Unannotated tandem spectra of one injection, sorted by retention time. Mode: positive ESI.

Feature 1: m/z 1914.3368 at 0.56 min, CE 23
152.800  54.4, 153.647  56.7, 183.213  51.7, 195.552  53.2, 198.981  50.5,
202.089  100.0, 276.061  54.0, 435.487  55.4, 445.860  57.0, 593.855  56.4,
638.580  54.1, 754.757  58.0, 842.468  62.3, 955.822  65.5, 983.927  60.6,
1137.345  61.6, 1203.374  67.9

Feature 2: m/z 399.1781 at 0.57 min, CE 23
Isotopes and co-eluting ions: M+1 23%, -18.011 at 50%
68.050  2.5, 70.998  2.7, 156.913  3.0, 291.244  2.5, 394.084  3.1,
399.178  100.0

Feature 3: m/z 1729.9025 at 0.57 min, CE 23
156.056  80.5, 308.178  78.3, 312.268  80.8, 337.130  82.4, 361.726  97.0,
507.870  78.9, 601.227  100.0, 651.659  83.1, 777.232  79.2

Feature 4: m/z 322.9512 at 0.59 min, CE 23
53.832  82.5, 65.457  83.0, 90.497  93.8, 115.735  95.8, 152.367  100.0

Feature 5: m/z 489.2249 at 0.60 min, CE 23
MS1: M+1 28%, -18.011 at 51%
88.893  6.2, 203.940  7.3, 235.984  6.6, 246.135  7.2, 274.296  6.2,
411.102  6.9, 489.225  100.0

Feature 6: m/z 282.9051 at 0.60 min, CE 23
99.941  91.7, 100.085  92.2, 132.052  100.0

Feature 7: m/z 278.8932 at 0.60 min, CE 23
61.081  84.2, 102.953  71.8, 103.040  100.0, 144.159  74.5

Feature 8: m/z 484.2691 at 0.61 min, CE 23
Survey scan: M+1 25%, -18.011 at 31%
55.365  37.0, 68.744  37.4, 84.856  43.6, 91.513  38.1, 115.434  41.2,
126.317  38.1, 126.657  41.3, 157.980  42.2, 232.684  38.4, 406.613  42.3,
484.274  100.0

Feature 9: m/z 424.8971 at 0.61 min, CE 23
50.935  84.0, 54.059  88.3, 61.885  84.8, 66.086  87.2, 138.095  80.1,
142.930  77.3, 206.117  80.7, 297.163  90.7, 300.352  100.0, 351.018  89.2

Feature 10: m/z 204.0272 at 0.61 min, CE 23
45.981  16.7, 64.920  17.7, 95.125  18.3, 97.897  18.9, 100.138  17.4,
196.212  17.8, 204.027  100.0

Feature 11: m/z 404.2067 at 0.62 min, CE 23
53.184  83.0, 55.644  97.0, 71.258  100.0, 75.445  94.7, 102.947  88.6,
133.483  89.3, 133.655  88.6, 281.308  100.0

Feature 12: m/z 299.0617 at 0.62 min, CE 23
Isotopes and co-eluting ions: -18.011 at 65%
58.028  66.5, 270.288  60.5, 281.344  63.5, 299.063  100.0

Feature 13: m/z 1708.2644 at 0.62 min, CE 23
151.259  69.9, 171.971  70.5, 174.849  76.2, 185.817  67.2, 257.706  64.4,
266.690  64.8, 339.903  66.0, 393.299  68.9, 466.768  82.0, 516.067  80.8,
1010.167  100.0, 1031.558  85.1, 1613.213  76.8

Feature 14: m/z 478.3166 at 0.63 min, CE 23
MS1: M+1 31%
53.982  80.0, 89.122  90.9, 117.017  86.9, 128.931  78.7, 132.860  100.0,
153.136  96.4, 218.271  77.3, 310.254  83.2, 392.447  78.0, 409.904  91.4

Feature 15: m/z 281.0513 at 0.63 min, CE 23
76.991  35.8, 83.932  36.7, 188.793  41.2, 202.066  70.1, 227.150  37.3,
281.051  100.0

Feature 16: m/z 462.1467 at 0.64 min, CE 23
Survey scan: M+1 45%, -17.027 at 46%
50.969  83.4, 67.650  79.2, 68.183  93.2, 89.762  80.0, 100.079  94.7,
142.263  88.2, 153.002  84.2, 219.727  100.0, 236.479  92.0, 363.503  84.7

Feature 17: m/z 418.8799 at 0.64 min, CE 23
61.935  86.3, 83.889  82.8, 111.144  99.9, 164.078  87.6, 195.808  88.9,
225.143  92.2, 230.074  83.2, 235.804  84.0, 246.957  87.1, 250.989  78.4,
261.952  89.8, 273.870  95.0, 324.773  87.3, 325.994  100.0, 381.089  95.5

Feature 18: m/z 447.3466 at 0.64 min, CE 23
59.073  69.4, 68.014  86.2, 77.953  79.5, 153.165  79.0, 179.159  77.1,
202.006  82.6, 217.070  71.9, 228.941  100.0, 241.781  86.7

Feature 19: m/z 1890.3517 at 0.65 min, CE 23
174.361  79.3, 206.733  80.3, 232.778  84.6, 251.286  79.7, 284.159  91.8,
599.143  91.0, 699.940  83.9, 1090.648  82.8, 1355.396  94.2, 1405.522  86.7,
1455.234  100.0, 1715.514  88.9

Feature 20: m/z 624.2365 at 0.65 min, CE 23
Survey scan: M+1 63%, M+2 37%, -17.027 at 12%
75.889  19.6, 114.125  18.9, 203.085  100.0, 261.326  18.1, 307.838  21.6,
438.994  19.4

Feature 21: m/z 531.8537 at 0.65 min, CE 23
84.031  87.9, 192.795  86.0, 211.131  81.0, 228.950  100.0, 253.935  81.0,
300.122  81.6, 444.321  89.5

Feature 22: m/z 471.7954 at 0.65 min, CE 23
160.856  82.6, 317.029  100.0, 457.842  89.5

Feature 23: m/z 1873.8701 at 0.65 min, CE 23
151.497  83.7, 158.109  86.5, 161.323  83.3, 166.914  84.7, 176.767  93.8,
326.134  90.9, 514.118  87.7, 1297.652  100.0, 1400.011  89.1, 1558.026  90.4,
1675.377  96.0, 1767.657  91.6

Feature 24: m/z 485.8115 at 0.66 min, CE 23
61.889  100.0, 155.013  93.4, 295.272  99.1, 347.874  91.6, 410.020  91.4

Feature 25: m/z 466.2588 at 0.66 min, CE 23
79.882  77.9, 85.981  100.0, 99.908  79.5, 109.938  77.2, 117.875  80.2,
211.846  78.0, 218.839  81.5, 286.924  90.1, 335.995  94.6

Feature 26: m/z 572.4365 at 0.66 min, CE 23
67.078  91.5, 78.042  85.3, 190.153  86.9, 513.972  100.0

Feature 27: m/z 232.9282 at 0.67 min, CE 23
88.978  100.0, 93.030  82.8, 121.842  88.3, 133.153  97.6

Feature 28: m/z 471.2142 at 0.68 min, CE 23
70.031  22.8, 121.151  28.4, 223.755  21.0, 308.051  21.7, 437.289  24.2,
471.215  100.0

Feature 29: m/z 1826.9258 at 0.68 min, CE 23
161.105  93.7, 207.943  71.2, 331.039  78.9, 374.364  100.0, 395.384  82.1,
434.377  93.2, 492.723  73.4, 542.258  75.5, 600.366  86.2

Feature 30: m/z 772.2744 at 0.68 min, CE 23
80.948  100.0, 85.901  58.1, 88.978  76.1, 195.158  71.3, 763.290  68.3

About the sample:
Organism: Homo sapiens
Acquired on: Thermo Orbitrap Exploris 240
Preparation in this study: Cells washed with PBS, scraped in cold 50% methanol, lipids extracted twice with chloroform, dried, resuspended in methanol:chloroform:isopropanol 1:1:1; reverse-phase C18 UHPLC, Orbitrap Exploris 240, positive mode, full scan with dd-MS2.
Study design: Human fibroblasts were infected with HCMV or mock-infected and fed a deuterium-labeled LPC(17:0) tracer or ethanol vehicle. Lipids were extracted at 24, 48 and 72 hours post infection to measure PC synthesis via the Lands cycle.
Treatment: mock infection
Strain: HFF-hTERT fibroblasts
Material: cultured fibroblast cells
Time: 24 hours post infection
Title: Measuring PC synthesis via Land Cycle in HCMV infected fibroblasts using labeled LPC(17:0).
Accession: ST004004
